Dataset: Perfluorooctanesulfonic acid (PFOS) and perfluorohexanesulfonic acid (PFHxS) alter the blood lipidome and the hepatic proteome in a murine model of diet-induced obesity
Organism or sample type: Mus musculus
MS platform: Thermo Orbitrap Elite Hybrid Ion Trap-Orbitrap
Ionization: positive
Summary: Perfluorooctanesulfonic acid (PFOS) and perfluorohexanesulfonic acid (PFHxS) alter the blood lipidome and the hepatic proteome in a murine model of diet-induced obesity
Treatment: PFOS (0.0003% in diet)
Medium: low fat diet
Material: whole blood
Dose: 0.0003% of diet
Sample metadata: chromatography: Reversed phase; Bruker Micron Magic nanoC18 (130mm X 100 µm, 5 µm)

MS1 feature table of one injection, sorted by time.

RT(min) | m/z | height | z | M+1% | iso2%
23.22 | 436.879 | 1.7e3 | - | - | -
23.22 | 389.251 | 1.6e3 | - | - | -
23.28 | 696.437 | 2.0e4 | 1 | 36 | 7
23.28 | 457.264 | 1.1e4 | 2 | 43 | -
23.28 | 679.411 | 8.1e3 | 1 | 33 | -
23.28 | 692.406 | 7.2e3 | 1 | 28 | -
23.28 | 465.778 | 6.8e3 | 2 | 39 | -
23.28 | 569.314 | 3.1e3 | - | - | -
23.28 | 547.332 | 2.1e3 | - | - | -
23.28 | 351.200 | 2.0e3 | - | - | -
23.28 | 503.306 | 1.9e3 | - | - | -
23.28 | 476.238 | 1.8e3 | 2 | 61 | -
23.28 | 548.327 | 1.1e3 | - | - | -
23.28 | 401.984 | 1.1e3 | - | - | -
23.28 | 930.548 | 9.0e2 | - | - | -
23.32 | 479.246 | 1.3e4 | 2 | 37 | -
23.32 | 701.393 | 9.7e3 | 1 | 30 | -
23.32 | 468.255 | 6.3e3 | 2 | 46 | -
23.32 | 476.769 | 4.8e3 | 2 | 62 | -
23.32 | 362.191 | 3.7e3 | - | - | -
23.32 | 525.288 | 3.1e3 | - | - | -
23.32 | 474.291 | 2.9e3 | 2 | 30 | -
23.32 | 530.215 | 1.9e3 | 2 | 48 | -
23.32 | 359.713 | 1.3e3 | - | - | -
23.32 | 520.333 | 7.1e2 | - | - | -
23.37 | 1059.790 | 8.3e2 | - | - | -
23.37 | 663.896 | 7.1e2 | - | - | -
23.43 | 369.188 | 7.3e2 | - | - | -
23.46 | 413.077 | 6.5e3 | 1 | 26 | -
23.46 | 426.215 | 3.8e3 | 2 | 43 | -
23.46 | 566.427 | 1.4e3 | - | - | -
23.46 | 655.884 | 7.4e2 | - | - | -
23.48 | 423.737 | 1.6e3 | 2 | 51 | -
23.51 | 432.090 | 2.1e3 | - | - | -
23.51 | 538.760 | 9.2e2 | - | - | -
23.51 | 527.769 | 8.7e2 | - | - | -
23.58 | 479.278 | 2.1e4 | 2 | 45 | -
23.58 | 404.202 | 2.0e4 | 2 | 36 | -
23.58 | 780.458 | 1.8e4 | 1 | 39 | 12
23.58 | 382.220 | 1.7e4 | 2 | 30 | -
23.58 | 393.211 | 1.4e4 | 2 | 31 | -
23.58 | 390.733 | 1.1e4 | 2 | 34 | -
23.58 | 490.269 | 9.7e3 | 2 | 43 | -
23.58 | 401.724 | 8.6e3 | 2 | 41 | -
23.58 | 498.782 | 8.3e3 | 2 | 52 | -
23.58 | 785.414 | 8.0e3 | 1 | 40 | -
23.58 | 763.432 | 6.4e3 | 1 | 42 | -
23.58 | 653.335 | 5.7e3 | 1 | 27 | -
23.58 | 631.353 | 5.4e3 | 1 | 33 | -
23.58 | 587.327 | 5.2e3 | - | - | -
23.58 | 496.304 | 4.5e3 | 2 | 51 | -
23.58 | 401.193 | 4.1e3 | 2 | 36 | -
23.58 | 495.197 | 3.5e3 | 1 | 24 | -
23.58 | 543.301 | 3.5e3 | 1 | 27 | -
23.58 | 473.215 | 2.9e3 | 1 | 21 | -
23.58 | 455.171 | 2.1e3 | 2 | 31 | -
23.58 | 383.204 | 2.0e3 | - | - | -
23.58 | 399.748 | 1.7e3 | 2 | 32 | -
23.58 | 781.443 | 1.3e3 | - | - | -
23.58 | 391.194 | 1.1e3 | - | - | -
23.58 | 566.286 | 8.0e2 | - | - | -
23.58 | 507.109 | 7.8e2 | - | - | -
23.58 | 517.178 | 7.3e2 | - | - | -
23.58 | 569.247 | 7.2e2 | - | - | -
23.65 | 501.259 | 1.6e4 | 2 | 43 | -
23.65 | 487.791 | 1.2e4 | 2 | 45 | -
23.65 | 498.251 | 3.3e3 | 2 | 52 | -
23.65 | 552.229 | 1.3e3 | - | - | -
23.65 | 957.548 | 8.2e2 | - | - | -
23.65 | 737.417 | 8.2e2 | - | - | -
23.65 | 511.161 | 7.9e2 | - | - | -
23.65 | 979.529 | 7.7e2 | - | - | -
23.69 | 633.142 | 6.4e3 | 1 | 30 | -
23.69 | 611.161 | 3.1e3 | 1 | 33 | -
23.69 | 569.314 | 2.1e3 | - | - | -
23.69 | 613.340 | 1.8e3 | - | - | -
23.69 | 381.196 | 1.2e3 | - | - | -
23.69 | 608.385 | 9.3e2 | - | - | -
23.69 | 635.385 | 7.2e2 | - | - | -
23.72 | 740.464 | 7.0e3 | 1 | 33 | -
23.72 | 736.432 | 3.5e3 | 1 | 32 | -
23.72 | 723.437 | 3.0e3 | 1 | 37 | -
23.72 | 745.419 | 2.9e3 | 1 | 37 | -
23.72 | 384.204 | 2.9e3 | - | - | -
23.72 | 362.222 | 2.8e3 | 2 | 35 | -
23.72 | 370.735 | 2.0e3 | - | - | -
23.72 | 600.869 | 1.3e3 | - | - | -
23.72 | 547.273 | 8.1e2 | - | - | -
23.74 | 547.332 | 1.9e3 | - | - | -
23.74 | 373.213 | 1.7e3 | - | - | -
23.74 | 381.727 | 1.5e3 | - | - | -
23.74 | 923.815 | 1.4e3 | - | - | -
23.74 | 872.818 | 1.1e3 | - | - | -
23.74 | 379.249 | 9.7e2 | - | - | -
23.74 | 368.720 | 9.1e2 | - | - | -
23.77 | 968.796 | 1.1e3 | - | - | -
23.77 | 618.830 | 8.5e2 | - | - | -
23.79 | 472.114 | 1.8e3 | - | - | -
23.85 | 592.354 | 1.1e3 | - | - | -
23.85 | 381.188 | 8.0e2 | - | - | -
23.85 | 597.309 | 7.5e2 | - | - | -
23.91 | 509.804 | 2.3e4 | 2 | 44 | -
23.91 | 523.273 | 2.1e4 | 2 | 45 | -
23.91 | 512.282 | 1.4e4 | 2 | 47 | -
23.91 | 520.264 | 4.8e3 | 2 | 35 | -
23.91 | 825.469 | 1.6e3 | 1 | 58 | -
23.91 | 558.295 | 1.6e3 | 2 | 48 | -
23.91 | 541.269 | 1.3e3 | - | - | -
23.91 | 891.477 | 1.2e3 | - | - | -
23.91 | 847.451 | 1.0e3 | - | - | -
23.98 | 426.215 | 1.8e4 | 2 | 40 | -
23.98 | 412.746 | 1.5e4 | 2 | 39 | -
23.98 | 404.233 | 1.3e4 | 2 | 40 | -
23.98 | 520.795 | 1.3e4 | 2 | 46 | -
23.98 | 518.317 | 9.3e3 | 2 | 48 | -
23.98 | 415.224 | 9.3e3 | 2 | 37 | -
23.98 | 423.737 | 7.8e3 | 2 | 41 | -
23.98 | 824.485 | 6.9e3 | 1 | 35 | 14
23.98 | 421.260 | 5.0e3 | 2 | 40 | -
23.98 | 675.379 | 4.2e3 | 1 | 26 | -
23.98 | 423.206 | 3.2e3 | - | - | -
23.98 | 587.327 | 3.2e3 | - | - | -
23.98 | 807.458 | 2.9e3 | - | - | -
23.98 | 829.440 | 2.9e3 | - | - | -
23.98 | 431.092 | 2.5e3 | - | - | -
23.98 | 692.406 | 1.6e3 | - | - | -
23.98 | 632.357 | 1.5e3 | - | - | -
23.98 | 549.782 | 1.2e3 | 2 | 59 | -
23.98 | 803.424 | 9.0e2 | - | - | -
23.98 | 1001.574 | 7.1e2 | - | - | -
24.05 | 574.241 | 1.9e3 | 2 | 52 | -
24.05 | 560.773 | 1.4e3 | 2 | 63 | -
24.05 | 477.184 | 1.3e3 | - | - | -
24.05 | 698.365 | 8.0e2 | - | - | -
24.05 | 409.220 | 7.7e2 | - | - | -
24.05 | 569.286 | 7.6e2 | - | - | -
24.05 | 571.233 | 7.5e2 | - | - | -
24.09 | 358.071 | 8.9e2 | - | - | -
24.11 | 392.749 | 3.3e3 | - | - | -
24.11 | 406.217 | 3.3e3 | 2 | 34 | -
24.11 | 784.490 | 3.0e3 | - | - | -
24.11 | 384.235 | 3.0e3 | - | - | -
24.11 | 395.226 | 2.0e3 | - | - | -
24.11 | 403.740 | 1.9e3 | - | - | -
24.11 | 767.463 | 1.7e3 | - | - | -
24.11 | 591.358 | 1.4e3 | - | - | -
24.11 | 789.445 | 1.1e3 | - | - | -
24.11 | 635.384 | 1.1e3 | - | - | -
24.11 | 652.411 | 9.4e2 | - | - | -
24.11 | 541.771 | 7.3e2 | - | - | -
24.14 | 613.340 | 1.8e3 | - | - | -
24.21 | 914.525 | 9.3e2 | - | - | -
24.26 | 534.295 | 1.8e4 | 2 | 53 | -
24.26 | 542.277 | 5.6e3 | 2 | 59 | -
24.26 | 452.870 | 3.4e3 | - | - | -
24.26 | 613.273 | 1.7e3 | 2 | 69 | -
24.26 | 869.495 | 1.6e3 | 1 | 60 | -
24.26 | 389.251 | 1.1e3 | - | - | -
24.26 | 353.157 | 9.7e2 | - | - | -
24.26 | 685.844 | 9.1e2 | - | - | -
24.29 | 545.285 | 2.5e4 | 2 | 46 | -
24.29 | 542.808 | 2.0e4 | 2 | 56 | -
24.29 | 540.330 | 1.4e4 | 2 | 48 | -
24.29 | 593.777 | 1.3e3 | 2 | 38 | -
24.29 | 550.263 | 8.7e2 | - | - | -
24.29 | 459.250 | 8.7e2 | - | - | -
24.29 | 391.209 | 8.4e2 | - | - | -
24.29 | 650.897 | 7.9e2 | - | - | -
24.29 | 593.247 | 7.8e2 | - | - | -
24.33 | 582.786 | 2.6e3 | 2 | 43 | -
24.33 | 563.282 | 2.2e3 | 2 | 45 | -
24.33 | 571.795 | 1.9e3 | 2 | 53 | -
24.33 | 385.183 | 1.5e3 | - | - | -
24.33 | 585.264 | 9.6e2 | - | - | -
24.38 | 434.759 | 1.1e4 | 2 | 50 | -
24.38 | 426.246 | 1.1e4 | 2 | 40 | -
24.38 | 448.228 | 1.0e4 | 2 | 40 | -
24.38 | 437.237 | 7.3e3 | 2 | 32 | -
24.38 | 445.750 | 7.2e3 | 2 | 38 | -
24.38 | 443.273 | 5.0e3 | 2 | 35 | -
24.38 | 868.511 | 2.2e3 | - | - | -
24.38 | 596.255 | 2.2e3 | 2 | 40 | -
24.38 | 591.300 | 1.3e3 | - | - | -
24.38 | 851.485 | 9.4e2 | - | - | -
24.38 | 655.853 | 7.4e2 | - | - | -
24.45 | 580.309 | 1.9e3 | 2 | 53 | -
24.45 | 574.273 | 9.1e2 | - | - | -
24.45 | 604.354 | 7.8e2 | - | - | -
24.45 | 642.885 | 7.4e2 | - | - | -
24.49 | 360.033 | 3.5e3 | - | - | -
24.49 | 382.015 | 2.6e3 | - | - | -
24.49 | 406.248 | 2.3e3 | - | - | -
24.49 | 428.230 | 2.0e3 | - | - | -
24.49 | 635.385 | 1.0e3 | - | - | -
24.49 | 375.998 | 9.8e2 | - | - | -
24.49 | 530.293 | 9.0e2 | - | - | -
24.56 | 414.762 | 2.3e3 | - | - | -
24.56 | 425.753 | 1.2e3 | - | - | -
24.56 | 572.276 | 8.2e2 | - | - | -
24.56 | 657.367 | 7.8e2 | - | - | -
24.60 | 567.299 | 3.1e4 | 2 | 47 | -
24.60 | 564.821 | 2.7e4 | 2 | 46 | -
24.60 | 556.308 | 2.5e4 | 2 | 49 | -
24.60 | 562.343 | 1.6e4 | 2 | 50 | -
24.60 | 564.290 | 6.0e3 | 2 | 54 | -
24.60 | 431.225 | 3.7e3 | - | - | -
24.60 | 431.092 | 2.5e3 | - | - | -
24.60 | 635.286 | 1.9e3 | - | - | -
24.60 | 913.521 | 1.8e3 | - | - | -
24.60 | 615.790 | 1.4e3 | 2 | 53 | -
24.60 | 594.310 | 1.3e3 | 2 | 52 | -
24.60 | 607.277 | 1.2e3 | - | - | -
24.60 | 935.503 | 1.0e3 | - | - | -
24.60 | 615.260 | 8.1e2 | - | - | -
24.60 | 529.072 | 7.2e2 | - | - | -
24.64 | 613.312 | 1.6e3 | 2 | 49 | -
24.69 | 604.799 | 2.7e3 | 2 | 47 | -
24.69 | 585.295 | 2.7e3 | 2 | 71 | -
24.69 | 602.322 | 2.0e3 | 2 | 54 | -
24.69 | 979.529 | 7.4e2 | - | - | -
24.73 | 618.268 | 3.3e3 | 2 | 55 | -
24.73 | 593.808 | 2.8e3 | 1 | 24 | -
24.77 | 456.772 | 8.0e3 | 2 | 48 | -
24.77 | 448.259 | 7.1e3 | 2 | 52 | -
24.77 | 470.241 | 6.6e3 | 2 | 48 | -
24.77 | 467.763 | 4.6e3 | 2 | 46 | -
24.77 | 459.250 | 3.4e3 | 2 | 47 | -
24.77 | 465.286 | 3.2e3 | 2 | 40 | -
24.77 | 596.286 | 1.1e3 | - | - | -
24.77 | 895.511 | 7.9e2 | - | - | -
24.84 | 957.547 | 1.4e3 | 1 | 60 | -
24.84 | 436.880 | 1.2e3 | - | - | -
24.91 | 578.321 | 2.9e4 | 2 | 57 | -
24.91 | 584.357 | 1.8e4 | 2 | 56 | -
24.91 | 586.304 | 5.8e3 | 2 | 70 | -
24.91 | 436.775 | 2.8e3 | - | - | -
24.91 | 428.262 | 2.6e3 | - | - | -
24.91 | 432.091 | 1.6e3 | - | - | -
24.91 | 618.299 | 1.4e3 | - | - | -
24.91 | 594.289 | 1.2e3 | - | - | -
24.91 | 760.822 | 7.6e2 | - | - | -
24.96 | 586.834 | 2.6e4 | 2 | 60 | -
24.96 | 589.312 | 2.4e4 | 2 | 55 | -
24.96 | 607.308 | 3.3e3 | 2 | 52 | -
24.96 | 447.766 | 1.4e3 | - | - | -
24.96 | 657.299 | 1.4e3 | 2 | 67 | -
24.96 | 439.253 | 1.0e3 | - | - | -
24.96 | 426.246 | 8.4e2 | - | - | -
24.98 | 615.821 | 3.4e3 | 2 | 51 | -
24.98 | 624.335 | 3.0e3 | 2 | 60 | -
24.98 | 626.812 | 2.8e3 | 2 | 58 | -
24.98 | 635.326 | 2.2e3 | 2 | 48 | -
24.98 | 640.281 | 2.0e3 | 2 | 51 | -
24.98 | 637.803 | 1.8e3 | 2 | 61 | -
24.98 | 637.273 | 8.7e2 | - | - | -
25.02 | 428.891 | 5.8e3 | - | - | -
25.02 | 452.870 | 3.4e3 | - | - | -
25.02 | 413.077 | 3.4e3 | - | - | -
25.02 | 454.867 | 2.3e3 | - | - | -
25.02 | 450.873 | 2.0e3 | - | - | -
25.02 | 629.290 | 1.3e3 | - | - | -
25.02 | 632.848 | 8.9e2 | - | - | -
25.05 | 481.263 | 2.3e3 | - | - | -
25.05 | 456.864 | 1.1e3 | - | - | -
25.05 | 618.801 | 8.6e2 | - | - | -
25.11 | 478.785 | 4.9e3 | 2 | 48 | -
25.11 | 470.272 | 3.9e3 | 2 | 64 | -
25.11 | 492.254 | 2.6e3 | 2 | 47 | -
25.11 | 489.777 | 2.4e3 | 2 | 46 | -
25.18 | 608.847 | 2.9e4 | 2 | 60 | -
25.18 | 606.370 | 2.2e4 | 2 | 58 | -
25.18 | 608.317 | 4.9e3 | 2 | 78 | -
25.18 | 679.312 | 1.7e3 | 2 | 48 | -
25.18 | 487.299 | 1.4e3 | - | - | -
25.18 | 1001.573 | 1.4e3 | - | - | -
25.18 | 616.303 | 1.2e3 | - | - | -
25.18 | 582.833 | 9.1e2 | - | - | -
25.23 | 611.325 | 2.2e4 | 2 | 64 | -
25.23 | 415.213 | 1.3e3 | - | - | -
25.23 | 654.861 | 1.0e3 | - | - | -
25.23 | 467.301 | 8.6e2 | - | - | -
25.23 | 656.808 | 8.3e2 | - | - | -
25.27 | 629.321 | 4.4e3 | 2 | 54 | -
25.27 | 637.835 | 3.8e3 | 2 | 63 | -
25.27 | 450.275 | 3.1e3 | 2 | 43 | -
25.27 | 458.788 | 2.7e3 | - | - | -
25.27 | 657.339 | 2.0e3 | 2 | 61 | -
25.27 | 472.257 | 1.6e3 | 2 | 90 | -
25.27 | 659.816 | 1.6e3 | - | - | -
25.27 | 461.266 | 1.3e3 | - | - | -
25.27 | 362.051 | 1.2e3 | - | - | -
25.27 | 1045.600 | 9.6e2 | - | - | -
25.30 | 662.294 | 2.3e3 | 2 | 62 | -
25.30 | 640.312 | 1.8e3 | - | - | -
25.30 | 389.251 | 1.1e3 | - | - | -
25.30 | 651.303 | 1.1e3 | 2 | 120 | -
25.30 | 692.143 | 8.3e2 | - | - | -
25.33 | 428.891 | 5.3e3 | - | - | -
25.33 | 648.825 | 2.9e3 | 2 | 59 | -
25.33 | 646.348 | 2.6e3 | 2 | 72 | -
25.33 | 454.867 | 2.3e3 | - | - | -
25.33 | 659.286 | 8.4e2 | - | - | -
25.39 | 651.900 | 7.3e2 | - | - | -
25.42 | 622.347 | 3.0e4 | 2 | 57 | -
25.42 | 633.338 | 1.9e4 | 2 | 62 | -
25.42 | 628.383 | 1.8e4 | 2 | 67 | -
25.42 | 630.330 | 5.6e3 | 2 | 53 | -
25.42 | 500.799 | 3.4e3 | 2 | 41 | -
25.42 | 492.285 | 2.5e3 | 2 | 50 | -
25.42 | 384.236 | 2.1e3 | - | - | -
25.42 | 509.312 | 1.8e3 | - | - | -
25.42 | 511.790 | 1.6e3 | - | - | -
25.42 | 514.267 | 1.5e3 | 2 | 62 | -
25.42 | 503.276 | 1.2e3 | 2 | 69 | -
25.42 | 701.325 | 1.1e3 | - | - | -
25.42 | 362.254 | 9.4e2 | - | - | -
25.49 | 630.860 | 2.6e4 | 2 | 61 | -
25.49 | 671.340 | 1.9e3 | - | - | -
25.49 | 429.888 | 1.5e3 | 3 | 54 | -
25.49 | 974.813 | 1.2e3 | - | - | -
25.49 | 407.907 | 1.0e3 | - | - | -
25.49 | 685.844 | 9.2e2 | - | - | -
25.49 | 638.316 | 8.7e2 | - | - | -
25.49 | 374.102 | 7.8e2 | - | - | -
25.52 | 679.352 | 1.5e3 | 2 | 90 | -
25.52 | 420.910 | 7.6e2 | - | - | -
25.54 | 472.288 | 3.0e3 | 2 | 61 | -
25.54 | 684.307 | 1.3e3 | - | - | -
25.54 | 494.270 | 1.2e3 | - | - | -
25.54 | 489.314 | 1.1e3 | - | - | -
25.60 | 651.335 | 4.7e3 | 2 | 51 | -
25.60 | 670.838 | 2.8e3 | - | - | -
25.60 | 480.801 | 2.2e3 | 2 | 76 | -
25.60 | 662.326 | 1.6e3 | 2 | 71 | -
25.60 | 491.792 | 1.3e3 | - | - | -
25.60 | 673.316 | 1.1e3 | - | - | -
25.60 | 775.706 | 1.0e3 | 3 | 79 | -
25.64 | 430.888 | 1.7e4 | - | - | -
25.64 | 432.885 | 1.5e4 | - | - | -
25.64 | 428.891 | 7.5e3 | - | - | -
25.64 | 434.882 | 6.4e3 | - | - | -
25.64 | 452.870 | 4.3e3 | - | - | -
25.64 | 454.867 | 3.8e3 | - | - | -
25.64 | 659.848 | 3.7e3 | 2 | 56 | -
25.64 | 668.361 | 2.4e3 | 2 | 54 | -
25.64 | 436.879 | 1.9e3 | - | - | -
25.64 | 681.829 | 1.4e3 | - | - | -
25.64 | 625.273 | 8.3e2 | - | - | -
25.71 | 644.360 | 2.5e4 | 2 | 63 | -
25.71 | 652.873 | 2.5e4 | 2 | 63 | -
25.71 | 650.396 | 1.8e4 | 2 | 63 | -
25.71 | 655.351 | 1.6e4 | 2 | 63 | -
25.71 | 652.343 | 3.4e3 | 2 | 70 | -
25.71 | 653.124 | 2.7e3 | - | - | -
25.71 | 444.564 | 2.4e3 | 3 | 81 | -
25.71 | 422.582 | 2.3e3 | 3 | 70 | -
25.71 | 522.812 | 1.6e3 | - | - | -
25.71 | 442.913 | 1.2e3 | - | - | -
25.71 | 429.909 | 1.2e3 | - | - | -
25.71 | 437.571 | 7.9e2 | - | - | -
25.71 | 637.093 | 7.3e2 | - | - | -
25.71 | 442.559 | 7.1e2 | - | - | -
25.79 | 391.209 | 9.0e2 | - | - | -
25.79 | 1053.774 | 8.9e2 | - | - | -
25.79 | 602.088 | 7.4e2 | - | - | -
25.84 | 690.374 | 1.8e3 | 2 | 76 | -
25.84 | 695.329 | 1.1e3 | 2 | 62 | -
25.84 | 428.258 | 9.8e2 | - | - | -
25.88 | 673.348 | 3.6e3 | 2 | 77 | -
25.88 | 494.301 | 2.9e3 | 2 | 52 | -
25.88 | 681.861 | 2.9e3 | 2 | 70 | -
25.88 | 502.814 | 2.2e3 | 2 | 44 | -
25.88 | 684.338 | 1.7e3 | - | - | -
25.88 | 730.826 | 1.2e3 | - | - | -
25.88 | 513.805 | 1.2e3 | - | - | -
25.88 | 703.843 | 1.1e3 | 2 | 82 | -
25.93 | 459.239 | 2.6e3 | 3 | 73 | -
25.93 | 442.933 | 2.6e3 | - | - | -
25.93 | 450.260 | 1.7e3 | 3 | 60 | -
25.93 | 701.365 | 1.5e3 | 2 | 61 | -
25.93 | 451.912 | 1.2e3 | - | - | -
25.93 | 443.602 | 8.3e2 | - | - | -
25.93 | 706.822 | 7.4e2 | - | - | -
25.93 | 417.040 | 7.3e2 | - | - | -
25.98 | 674.886 | 1.6e4 | 2 | 58 | -
25.98 | 666.373 | 1.4e4 | 2 | 68 | -
25.98 | 672.409 | 1.4e4 | 2 | 65 | -
25.98 | 677.364 | 8.5e3 | 2 | 58 | -
25.98 | 437.257 | 4.6e3 | 3 | 60 | -
25.98 | 692.852 | 2.6e3 | 2 | 53 | -
25.98 | 444.585 | 2.1e3 | 3 | 87 | -
25.98 | 455.936 | 1.3e3 | - | - | -
25.98 | 457.588 | 1.1e3 | 3 | 102 | -
25.98 | 478.543 | 1.1e3 | - | - | -
25.98 | 448.608 | 8.5e2 | 3 | 84 | -
25.98 | 559.320 | 7.7e2 | - | - | -
25.98 | 675.806 | 7.2e2 | - | - | -
26.02 | 674.355 | 1.9e3 | 2 | 91 | -
26.02 | 413.077 | 1.5e3 | - | - | -
26.02 | 544.825 | 1.2e3 | - | - | -
